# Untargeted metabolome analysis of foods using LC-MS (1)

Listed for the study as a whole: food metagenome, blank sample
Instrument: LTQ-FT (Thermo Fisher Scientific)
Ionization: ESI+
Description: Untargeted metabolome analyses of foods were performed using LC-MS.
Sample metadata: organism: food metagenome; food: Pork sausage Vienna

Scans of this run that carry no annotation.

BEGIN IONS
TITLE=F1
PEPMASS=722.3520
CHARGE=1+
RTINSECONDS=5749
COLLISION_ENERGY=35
609.3307 100
524.3036 5
538.3050 3
END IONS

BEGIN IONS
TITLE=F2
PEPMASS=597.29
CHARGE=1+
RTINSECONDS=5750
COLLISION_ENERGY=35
512.2511 100
427.1497 12
251.2242 10
338.0677 6
484.3945 6
312.2590 5
390.1306 4
362.4070 3
345.2910 2
END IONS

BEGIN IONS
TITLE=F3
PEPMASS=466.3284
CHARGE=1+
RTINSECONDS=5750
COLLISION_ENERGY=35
448.1689 100
423.3045 28
END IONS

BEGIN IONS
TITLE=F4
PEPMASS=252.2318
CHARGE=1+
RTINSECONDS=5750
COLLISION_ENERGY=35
179.0412 100
196.1270 99
161.1778 30
95.0443 28
119.1034 21
96.9790 20
182.1721 17
121.0334 16
168.1413 15
109.0474 13
153.9931 13
136.9744 12
133.0264 11
80.9012 11
END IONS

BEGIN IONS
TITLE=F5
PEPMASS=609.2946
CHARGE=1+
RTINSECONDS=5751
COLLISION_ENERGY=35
524.2532 100
538.2725 56
525.2721 39
539.3318 21
453.1157 13
461.3087 5
496.3043 3
454.1144 3
425.2128 3
390.1789 3
237.1551 3
510.3214 3
376.3465 2
312.0448 2
END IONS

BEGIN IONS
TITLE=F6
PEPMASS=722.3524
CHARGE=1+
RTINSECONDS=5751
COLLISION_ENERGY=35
609.2457 100
524.2615 4
538.3169 3
END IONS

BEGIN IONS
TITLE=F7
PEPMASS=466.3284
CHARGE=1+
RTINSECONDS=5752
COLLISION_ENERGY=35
448.2636 100
423.2659 26
END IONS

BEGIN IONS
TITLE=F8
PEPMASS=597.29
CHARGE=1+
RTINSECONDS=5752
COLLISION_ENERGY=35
512.2144 100
251.2525 10
427.2638 9
484.2664 5
390.2879 4
399.2583 3
286.2127 3
312.1931 3
338.2942 2
END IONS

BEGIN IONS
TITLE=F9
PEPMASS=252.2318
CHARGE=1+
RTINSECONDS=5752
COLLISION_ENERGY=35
196.2117 100
179.0784 96
94.9042 52
161.1645 32
107.0616 19
137.0933 19
105.0810 19
154.1097 19
182.0348 18
119.1004 17
108.9973 15
78.9499 13
133.1747 12
80.9924 11
END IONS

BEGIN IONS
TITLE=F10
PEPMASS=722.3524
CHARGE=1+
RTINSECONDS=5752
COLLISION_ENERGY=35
609.2925 100
608.6814 7
524.2734 6
538.4223 3
END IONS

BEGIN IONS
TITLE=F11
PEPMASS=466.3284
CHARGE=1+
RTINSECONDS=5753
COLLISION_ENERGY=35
449.3271 100
448.3226 33
424.3258 25
423.2715 10
436.3319 2
END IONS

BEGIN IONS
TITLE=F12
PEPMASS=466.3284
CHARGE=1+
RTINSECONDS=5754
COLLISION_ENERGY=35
448.1824 100
423.3029 31
172.9511 2
END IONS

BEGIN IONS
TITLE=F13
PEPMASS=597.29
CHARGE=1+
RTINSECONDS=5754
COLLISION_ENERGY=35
512.3037 100
427.2206 7
251.1509 7
484.3188 6
338.2566 3
286.2859 3
399.1954 2
312.2177 2
END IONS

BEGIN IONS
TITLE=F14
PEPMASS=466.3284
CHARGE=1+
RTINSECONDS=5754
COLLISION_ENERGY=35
449.3509 100
448.2883 40
424.2839 38
423.2322 17
172.9255 3
END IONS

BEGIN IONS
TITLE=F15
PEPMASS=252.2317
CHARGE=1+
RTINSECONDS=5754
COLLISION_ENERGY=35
178.9688 100
196.0502 99
197.1216 63
94.9819 60
180.0156 45
161.1448 36
119.0128 31
96.9430 31
137.0312 27
154.0121 23
210.2427 22
107.0861 17
162.0972 17
79.0338 17
END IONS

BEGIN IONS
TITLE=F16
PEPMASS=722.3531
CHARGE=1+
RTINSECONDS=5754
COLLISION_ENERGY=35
609.2263 100
610.2363 82
524.2750 3
538.4393 2
705.4314 2
END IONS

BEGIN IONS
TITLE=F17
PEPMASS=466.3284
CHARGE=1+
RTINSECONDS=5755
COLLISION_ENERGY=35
449.3800 100
448.3274 85
424.3651 38
423.2197 24
173.0783 3
END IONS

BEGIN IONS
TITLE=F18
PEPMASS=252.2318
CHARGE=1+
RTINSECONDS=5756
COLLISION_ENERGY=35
196.1300 100
179.0458 78
94.8983 38
161.0954 31
96.9012 25
119.0339 20
197.1975 19
180.1091 19
154.0394 15
132.9650 15
109.0913 14
136.9562 12
168.1534 12
150.9921 11
END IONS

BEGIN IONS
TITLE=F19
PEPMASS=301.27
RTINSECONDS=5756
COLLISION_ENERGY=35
283.1823 100
255.0601 9
260.2594 8
201.0028 7
188.8855 5
145.1280 5
205.0600 5
284.3477 4
140.8570 4
269.9863 3
226.2245 3
97.0102 3
213.1516 3
266.0826 3
END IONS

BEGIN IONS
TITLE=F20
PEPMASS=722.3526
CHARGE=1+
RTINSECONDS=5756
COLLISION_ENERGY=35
610.2144 100
609.2084 86
525.3453 7
705.3687 4
524.3465 3
END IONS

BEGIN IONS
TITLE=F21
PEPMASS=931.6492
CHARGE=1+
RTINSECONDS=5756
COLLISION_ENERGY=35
466.1916 100
913.6147 35
917.3524 10
549.5679 10
677.9822 8
755.4969 8
870.0642 6
634.3770 5
499.0571 5
644.8915 4
448.2884 3
769.0068 3
846.4506 3
472.7366 3
END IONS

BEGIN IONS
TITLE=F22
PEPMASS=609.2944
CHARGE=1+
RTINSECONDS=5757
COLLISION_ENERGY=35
524.2460 100
538.3138 51
453.2028 11
496.3547 4
510.4080 2
461.3088 2
END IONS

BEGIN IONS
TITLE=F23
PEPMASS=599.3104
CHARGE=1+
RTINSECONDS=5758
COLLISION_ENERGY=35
366.2711 100
514.2318 62
367.2985 20
515.2921 18
486.3273 13
392.3030 11
401.2498 11
451.3745 9
383.2659 8
429.2131 7
496.3600 7
411.2021 5
393.2198 4
402.3826 4
END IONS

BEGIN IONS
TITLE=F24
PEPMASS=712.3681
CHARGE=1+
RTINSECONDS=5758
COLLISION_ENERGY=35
599.3181 100
598.2321 4
END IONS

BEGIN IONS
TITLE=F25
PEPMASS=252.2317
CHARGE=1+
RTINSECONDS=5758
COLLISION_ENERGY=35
178.9736 100
196.1318 93
94.9444 61
161.1215 35
97.0250 29
180.1192 26
197.1288 26
119.0329 18
168.1136 17
182.1168 17
104.9450 14
154.0305 12
109.0163 12
137.1550 11
END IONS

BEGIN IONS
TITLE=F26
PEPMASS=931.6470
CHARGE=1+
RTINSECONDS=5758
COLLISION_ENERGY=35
466.4153 100
720.8080 59
913.6692 37
633.4452 27
465.4503 24
673.4134 21
657.5752 20
744.2867 19
503.5791 18
727.1025 16
361.4327 16
853.5530 14
748.4496 14
741.6573 13
END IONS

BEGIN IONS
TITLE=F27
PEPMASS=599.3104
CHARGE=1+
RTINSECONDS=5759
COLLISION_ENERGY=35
366.2326 100
514.3704 81
513.2628 52
392.3110 15
401.2728 12
512.3579 11
486.3399 11
451.4487 10
496.2186 8
383.3057 8
429.2259 7
411.3452 6
485.3527 4
385.1208 4
END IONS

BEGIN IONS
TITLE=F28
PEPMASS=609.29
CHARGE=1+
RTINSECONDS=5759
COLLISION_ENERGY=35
524.2289 100
538.3409 53
453.0799 12
496.3774 3
376.3370 3
461.3351 2
425.2004 2
END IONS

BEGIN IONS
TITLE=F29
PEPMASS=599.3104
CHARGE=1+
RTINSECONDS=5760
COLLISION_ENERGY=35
366.2281 100
514.3814 56
367.3737 26
515.2573 24
513.7733 16
486.3452 15
392.2999 15
401.1739 11
451.3522 11
429.1509 9
383.2049 9
487.3819 6
411.2115 6
393.3395 5
END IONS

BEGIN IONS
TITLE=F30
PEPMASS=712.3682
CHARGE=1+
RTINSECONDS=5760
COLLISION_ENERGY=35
599.4426 100
598.3561 10
END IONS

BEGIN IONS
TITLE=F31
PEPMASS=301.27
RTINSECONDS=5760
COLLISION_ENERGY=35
283.2215 100
205.8675 12
259.9258 10
291.0126 10
223.1008 6
259.2706 6
272.2577 4
173.0408 4
203.0392 4
264.8668 3
232.9654 2
END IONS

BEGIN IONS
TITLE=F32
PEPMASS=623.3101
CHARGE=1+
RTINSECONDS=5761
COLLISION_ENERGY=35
538.3372 100
510.3292 14
312.1721 12
453.2573 6
364.3625 5
227.0908 4
390.2256 3
425.1977 3
520.3146 3
494.3051 3
END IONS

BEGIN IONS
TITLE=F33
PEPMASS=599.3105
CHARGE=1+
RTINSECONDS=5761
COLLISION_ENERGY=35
366.2301 100
514.3563 76
513.2987 69
512.4603 22
401.3181 15
392.2264 12
486.3363 12
451.3751 11
429.1589 8
383.2211 7
496.2690 6
411.2440 6
279.1013 4
265.2218 3
END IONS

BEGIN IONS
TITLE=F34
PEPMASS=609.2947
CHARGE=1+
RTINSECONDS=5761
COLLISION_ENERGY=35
524.2321 100
538.2784 44
453.1513 10
496.3729 3
425.2216 2
END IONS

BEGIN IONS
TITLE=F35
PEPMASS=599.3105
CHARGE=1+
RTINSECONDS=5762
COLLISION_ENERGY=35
366.2531 100
514.2767 74
367.2621 23
515.2840 21
401.1821 15
392.2501 15
486.2828 13
496.3390 12
451.4154 11
429.0972 8
383.2111 7
393.3346 5
487.3787 5
411.1566 5
END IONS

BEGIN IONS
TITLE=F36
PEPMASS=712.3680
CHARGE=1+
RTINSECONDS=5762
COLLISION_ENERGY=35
599.4562 100
598.3143 9
597.5833 3
END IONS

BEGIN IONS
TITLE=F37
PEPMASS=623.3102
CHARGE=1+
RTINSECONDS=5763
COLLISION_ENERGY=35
538.2157 100
510.3017 19
312.2498 13
453.1618 11
364.3127 7
227.0350 4
388.2946 2
END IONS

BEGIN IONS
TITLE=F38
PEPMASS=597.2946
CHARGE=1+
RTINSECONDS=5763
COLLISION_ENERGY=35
513.2601 100
366.2349 81
514.2908 79
512.2586 18
486.2952 16
451.5167 13
392.2737 12
401.2905 9
429.1238 8
411.1643 8
383.3107 6
496.3096 6
485.1196 6
279.1057 5
END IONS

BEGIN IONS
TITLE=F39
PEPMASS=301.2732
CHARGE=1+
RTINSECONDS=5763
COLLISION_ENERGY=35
283.1927 100
255.1472 16
281.2318 16
292.1261 12
273.2180 10
172.9708 8
179.0636 7
201.1453 6
240.9641 6
204.9809 4
223.2471 4
200.0237 3
134.9240 3
211.0729 3
END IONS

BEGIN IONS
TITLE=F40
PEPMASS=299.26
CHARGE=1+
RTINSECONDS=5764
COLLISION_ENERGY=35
281.2342 100
END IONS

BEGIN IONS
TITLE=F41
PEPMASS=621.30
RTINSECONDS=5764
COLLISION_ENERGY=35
603.3755 100
336.2492 42
361.3585 31
308.8092 24
585.6698 15
536.3945 14
334.1821 13
335.2851 11
414.4767 9
584.6309 8
538.0747 7
327.2883 6
337.3128 5
275.3347 5
END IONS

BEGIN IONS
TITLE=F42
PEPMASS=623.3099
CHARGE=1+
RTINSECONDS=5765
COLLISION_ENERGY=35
538.2540 100
312.2261 17
510.2713 12
227.1971 7
453.2397 6
364.2803 4
494.4462 2
END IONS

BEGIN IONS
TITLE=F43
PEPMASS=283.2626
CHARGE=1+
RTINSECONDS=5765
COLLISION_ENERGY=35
265.2871 100
247.2256 23
199.1235 11
213.0692 10
185.0098 7
227.1637 6
171.0721 5
157.0688 3
143.0509 2
END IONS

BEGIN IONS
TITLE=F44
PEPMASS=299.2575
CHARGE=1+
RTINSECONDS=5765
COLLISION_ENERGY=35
281.1641 100
201.1596 2
215.1224 2
END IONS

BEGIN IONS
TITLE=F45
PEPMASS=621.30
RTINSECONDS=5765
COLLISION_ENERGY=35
602.9716 100
334.9566 55
190.0865 33
536.9911 30
336.3146 26
244.9663 18
576.3679 17
534.9732 9
END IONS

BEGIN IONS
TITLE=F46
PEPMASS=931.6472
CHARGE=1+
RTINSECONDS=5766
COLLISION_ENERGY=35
466.1747 100
903.4557 17
466.8348 16
448.0788 14
423.5029 8
913.3893 7
803.4801 7
843.8427 7
671.9550 7
842.2418 6
445.3428 6
709.6193 6
869.9125 6
772.7652 5
END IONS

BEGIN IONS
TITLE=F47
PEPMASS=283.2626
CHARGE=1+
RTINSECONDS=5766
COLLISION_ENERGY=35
265.1815 100
247.2627 23
199.1076 11
227.1434 7
213.0858 7
185.0878 7
171.0453 5
156.9499 3
143.0230 2
END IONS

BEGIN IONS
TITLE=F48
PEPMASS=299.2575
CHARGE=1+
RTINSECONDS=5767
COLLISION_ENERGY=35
281.1238 100
END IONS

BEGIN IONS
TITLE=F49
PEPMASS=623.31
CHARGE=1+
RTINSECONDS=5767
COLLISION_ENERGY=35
538.2037 100
539.3444 71
312.2150 32
227.1429 18
510.3604 12
453.2329 11
511.3461 7
521.3355 5
277.0202 5
454.1204 4
313.3492 4
228.2456 4
552.5850 3
365.2390 3
END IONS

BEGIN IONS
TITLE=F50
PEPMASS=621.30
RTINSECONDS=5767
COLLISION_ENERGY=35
603.1837 100
361.3813 28
336.2452 23
309.2239 20
334.2101 11
507.2143 9
379.3204 8
536.2346 8
335.2676 7
308.1720 7
606.5307 6
523.5751 6
605.3886 5
601.9913 5
END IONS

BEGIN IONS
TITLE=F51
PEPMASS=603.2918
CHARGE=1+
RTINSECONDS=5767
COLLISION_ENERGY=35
361.4166 100
269.2778 66
287.2496 43
317.1893 27
584.7953 25
585.5258 24
441.3798 12
243.0945 6
343.2452 6
335.3741 5
299.1501 5
571.4003 4
561.3160 3
516.8037 3
END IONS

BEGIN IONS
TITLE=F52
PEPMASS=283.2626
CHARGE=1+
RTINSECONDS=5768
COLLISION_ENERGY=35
265.1989 100
247.2125 22
199.0747 9
213.1672 8
227.1769 7
185.1497 6
171.0508 6
157.0234 4
241.1774 3
143.0192 3
163.0759 2
END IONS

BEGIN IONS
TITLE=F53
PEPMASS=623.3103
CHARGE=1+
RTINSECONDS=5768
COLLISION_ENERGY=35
538.2502 100
539.3004 35
312.2135 25
227.1460 15
510.2952 14
453.2461 8
313.2411 6
364.3279 6
511.3008 5
475.3251 4
520.2595 4
454.2839 3
390.0647 3
228.0173 3
END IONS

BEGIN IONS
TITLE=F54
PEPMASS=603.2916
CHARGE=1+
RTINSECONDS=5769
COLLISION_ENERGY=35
269.2097 100
585.0296 69
261.0563 28
503.2037 18
554.1468 16
306.2657 14
473.5031 13
553.2759 12
517.8084 8
519.2266 7
543.6694 6
368.0255 5
547.4772 5
235.2552 5
END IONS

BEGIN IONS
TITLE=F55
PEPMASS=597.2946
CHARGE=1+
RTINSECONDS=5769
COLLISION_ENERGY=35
512.2079 100
513.2814 38
427.2023 3
286.2527 3
484.3123 3
END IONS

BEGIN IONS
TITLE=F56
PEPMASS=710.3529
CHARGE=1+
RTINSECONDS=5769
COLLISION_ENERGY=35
597.2318 100
512.2982 20
END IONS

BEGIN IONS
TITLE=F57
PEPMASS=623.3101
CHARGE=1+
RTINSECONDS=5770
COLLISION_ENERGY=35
538.2452 100
539.2749 33
312.1991 28
227.1033 13
510.3001 12
453.1959 7
364.2422 5
511.4058 4
313.1464 3
390.4258 3
END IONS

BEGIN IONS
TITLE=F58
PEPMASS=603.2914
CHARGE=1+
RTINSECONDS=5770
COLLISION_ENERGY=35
361.3662 100
269.2679 64
287.3149 54
585.2375 44
317.1151 22
441.2926 15
335.1338 9
343.3275 7
283.1283 4
556.3029 4
280.1536 4
584.3321 4
283.8551 3
507.0162 3
END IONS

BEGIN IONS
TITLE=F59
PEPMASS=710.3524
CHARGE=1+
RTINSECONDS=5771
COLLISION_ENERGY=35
597.2131 100
512.2767 14
END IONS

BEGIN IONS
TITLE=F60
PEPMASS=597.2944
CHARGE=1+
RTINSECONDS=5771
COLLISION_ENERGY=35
512.2519 100
513.2218 34
427.1674 3
286.2504 3
364.0831 3
END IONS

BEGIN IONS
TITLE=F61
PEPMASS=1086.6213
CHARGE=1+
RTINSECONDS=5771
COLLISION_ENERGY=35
632.3909 100
1067.1744 40
475.4865 18
805.8013 14
END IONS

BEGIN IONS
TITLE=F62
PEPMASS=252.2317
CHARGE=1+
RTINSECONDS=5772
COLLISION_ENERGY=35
196.1679 100
179.0056 97
94.9105 36
96.9353 24
161.1173 24
137.0524 21
106.9808 19
119.1407 18
78.9822 14
154.0813 14
105.0164 13
82.9544 12
108.9831 10
182.2260 10
END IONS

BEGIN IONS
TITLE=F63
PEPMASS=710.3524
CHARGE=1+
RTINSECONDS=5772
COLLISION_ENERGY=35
597.2828 100
512.3288 13
END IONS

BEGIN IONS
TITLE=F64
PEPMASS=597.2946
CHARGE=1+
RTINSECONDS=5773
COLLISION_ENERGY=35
512.2133 100
513.2437 35
484.2469 3
427.2034 3
286.2485 3
364.1630 3
251.1841 2
END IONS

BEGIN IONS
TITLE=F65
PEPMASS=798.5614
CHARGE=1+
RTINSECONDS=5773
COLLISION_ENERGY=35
780.5245 100
516.3776 8
584.5579 6
544.2206 6
417.1703 5
713.2612 5
405.1805 4
554.6716 4
740.7523 3
487.2371 3
646.4676 2
540.2980 2
756.0118 2
684.7446 2
END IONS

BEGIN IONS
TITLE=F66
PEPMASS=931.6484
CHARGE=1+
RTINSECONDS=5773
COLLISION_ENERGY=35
466.2269 100
467.4799 81
914.7252 70
502.5468 40
449.1581 19
887.7990 19
734.5328 17
624.9999 16
510.7321 13
487.9466 13
902.2590 13
623.4470 13
741.6506 12
638.4540 10
END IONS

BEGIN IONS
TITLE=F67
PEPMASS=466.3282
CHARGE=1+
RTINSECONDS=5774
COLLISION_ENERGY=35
448.1898 100
423.2545 31
END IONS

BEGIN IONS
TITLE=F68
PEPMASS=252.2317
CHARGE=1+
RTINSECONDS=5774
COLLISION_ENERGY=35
196.1808 100
179.0459 85
94.9924 48
97.0459 26
161.0849 23
154.0807 21
119.0584 19
106.8797 16
105.0646 14
137.0653 13
168.0124 12
133.0739 12
182.1819 10
151.1395 10
END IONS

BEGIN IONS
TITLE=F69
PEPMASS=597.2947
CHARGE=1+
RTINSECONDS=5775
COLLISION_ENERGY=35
512.2407 100
364.2936 3
END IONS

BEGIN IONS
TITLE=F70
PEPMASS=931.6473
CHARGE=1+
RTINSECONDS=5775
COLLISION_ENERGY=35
467.1060 100
901.0298 88
834.1047 82
466.2388 66
647.3795 59
861.7686 36
848.6220 36
537.5809 32
797.6192 30
399.9673 30
728.8069 22
887.6827 22
452.0383 19
391.9995 16
END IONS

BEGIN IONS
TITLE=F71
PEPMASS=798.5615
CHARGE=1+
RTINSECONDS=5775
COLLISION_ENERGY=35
780.2087 100
780.8231 86
748.3068 24
762.1793 13
534.2531 10
712.6463 9
338.1805 7
567.0671 7
688.3478 6
714.4891 6
754.2881 5
237.9863 5
735.9575 4
604.8445 3
END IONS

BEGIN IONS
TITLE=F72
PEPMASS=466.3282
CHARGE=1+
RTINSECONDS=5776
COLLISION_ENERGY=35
448.3210 100
423.1982 39
172.9013 3
END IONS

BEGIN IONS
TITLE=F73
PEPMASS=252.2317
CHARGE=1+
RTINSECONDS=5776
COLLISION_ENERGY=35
196.1678 100
178.9582 99
94.9928 32
161.1376 21
96.8729 20
168.2054 20
108.9848 17
119.0697 17
154.0233 15
107.0380 14
182.1034 13
184.1598 12
133.0921 10
137.1126 10
END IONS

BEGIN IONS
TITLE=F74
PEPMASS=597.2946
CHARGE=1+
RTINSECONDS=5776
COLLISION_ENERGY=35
512.2200 100
364.2532 3
427.1077 2
END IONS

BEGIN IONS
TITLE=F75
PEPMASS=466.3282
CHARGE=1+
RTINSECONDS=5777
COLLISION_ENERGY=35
449.2548 100
424.2388 27
448.3216 12
423.3967 7
END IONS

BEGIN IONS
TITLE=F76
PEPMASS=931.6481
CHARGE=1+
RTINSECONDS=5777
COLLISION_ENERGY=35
466.3553 100
900.5263 18
871.0742 17
611.1683 12
423.4626 11
904.2975 11
608.0488 11
886.5325 8
467.2590 8
909.4946 7
840.7441 7
568.4698 7
721.6281 7
391.1198 6
END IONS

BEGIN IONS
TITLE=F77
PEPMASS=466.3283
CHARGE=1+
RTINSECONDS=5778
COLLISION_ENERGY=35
448.2574 100
423.2108 35
END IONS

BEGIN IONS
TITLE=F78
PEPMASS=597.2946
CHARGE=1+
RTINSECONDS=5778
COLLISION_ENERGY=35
512.2328 100
364.1962 3
END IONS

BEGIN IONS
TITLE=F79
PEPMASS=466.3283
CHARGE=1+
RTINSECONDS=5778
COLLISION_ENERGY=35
449.3199 100
448.3811 29
424.2580 29
423.2978 12
172.9835 3
END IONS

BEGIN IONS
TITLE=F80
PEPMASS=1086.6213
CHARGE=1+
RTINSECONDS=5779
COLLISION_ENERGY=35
497.4043 100
785.0952 77
957.3823 60
1000.5972 48
809.4399 46
1050.6646 41
535.3275 39
1069.6060 36
963.9617 22
594.0697 20
479.3827 19
969.9165 16
715.6262 15
964.6124 14
END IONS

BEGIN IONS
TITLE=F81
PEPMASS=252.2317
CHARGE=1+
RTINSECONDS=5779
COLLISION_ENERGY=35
178.9892 100
196.1236 99
95.0567 47
161.0488 34
180.1049 26
96.9367 25
197.1316 25
137.1391 17
93.0511 16
119.0165 15
109.0426 14
106.9873 14
121.0595 13
140.0840 13
END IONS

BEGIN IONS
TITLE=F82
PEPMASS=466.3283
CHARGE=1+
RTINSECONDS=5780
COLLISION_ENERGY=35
449.1930 100
424.3259 30
423.2845 5
END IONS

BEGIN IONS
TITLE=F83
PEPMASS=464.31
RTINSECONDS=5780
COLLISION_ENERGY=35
446.3356 100
292.3111 4
END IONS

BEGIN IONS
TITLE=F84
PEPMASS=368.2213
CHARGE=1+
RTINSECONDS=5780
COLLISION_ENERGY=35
246.2185 100
283.2017 87
255.1194 81
265.2209 20
208.2156 15
161.0794 9
149.0641 8
241.1648 7
111.9251 7
135.1405 7
350.3394 7
215.1008 6
227.1086 6
338.1116 3
END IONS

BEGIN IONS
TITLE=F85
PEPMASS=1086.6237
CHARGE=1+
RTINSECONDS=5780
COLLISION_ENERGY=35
830.6428 100
835.8816 90
479.7906 60
536.8187 55
609.6011 44
1067.7306 40
1068.6514 37
575.7216 35
699.1707 32
1071.7605 31
876.2441 26
461.2581 25
1050.7797 15
477.3200 14
END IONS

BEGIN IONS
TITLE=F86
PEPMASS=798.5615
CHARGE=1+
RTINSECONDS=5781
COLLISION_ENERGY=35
780.3859 100
439.4689 31
404.4137 29
685.7468 15
END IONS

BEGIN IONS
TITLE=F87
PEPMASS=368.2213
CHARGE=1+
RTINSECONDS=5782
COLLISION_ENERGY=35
283.2489 100
246.1869 92
255.1923 77
241.2403 13
265.0569 12
285.2552 9
111.9734 9
215.2160 9
208.1872 7
135.0811 7
148.9895 7
350.3516 6
349.3882 5
351.1853 4
END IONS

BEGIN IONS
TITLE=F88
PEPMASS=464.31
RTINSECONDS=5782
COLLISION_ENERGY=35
446.3774 100
390.2972 3
END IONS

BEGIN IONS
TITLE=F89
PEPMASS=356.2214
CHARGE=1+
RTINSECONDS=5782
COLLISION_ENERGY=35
287.1996 100
285.2552 51
135.0307 41
161.0357 23
234.2873 20
257.1588 18
174.8979 13
173.0448 11
187.0639 8
267.2307 8
338.3829 7
236.9757 7
332.7266 6
337.3048 5
END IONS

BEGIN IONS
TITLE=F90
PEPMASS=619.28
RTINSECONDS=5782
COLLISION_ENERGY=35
334.1802 100
308.1594 37
335.2148 19
534.3710 10
457.3119 10
591.4761 7
601.6420 7
600.4195 4
594.3421 4
446.2666 4
332.1959 4
375.2379 4
347.3312 4
445.2194 4
END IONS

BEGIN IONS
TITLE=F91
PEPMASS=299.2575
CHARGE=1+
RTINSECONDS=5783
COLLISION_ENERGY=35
282.1143 100
282.9727 2
END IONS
